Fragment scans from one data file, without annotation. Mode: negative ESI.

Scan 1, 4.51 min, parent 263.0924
Mass|height
263.093|100

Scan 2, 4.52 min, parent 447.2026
Mass|height
447.203|100

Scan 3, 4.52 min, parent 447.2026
Mass|height
281.191|28
313.217|24
343.192|8
375.218|24
447.197|100

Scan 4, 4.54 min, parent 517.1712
Mass|height
471.166|100
517.170|60

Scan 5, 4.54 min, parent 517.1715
Mass|height
471.166|100
517.171|51

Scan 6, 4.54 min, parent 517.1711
Mass|height
517.171|100

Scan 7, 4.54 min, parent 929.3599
Mass|height
258.171|100
259.174|15
326.158|4
507.142|5
929.360|5

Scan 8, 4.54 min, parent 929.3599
Mass|height
413.197|100
457.187|29
929.356|9

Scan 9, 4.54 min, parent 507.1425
Mass|height
471.166|13
507.144|100

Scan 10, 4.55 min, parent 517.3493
Mass|height
517.349|100

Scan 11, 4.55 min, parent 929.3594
Mass|height
123.045|14
413.197|100

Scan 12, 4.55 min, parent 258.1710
Mass|height
258.171|100
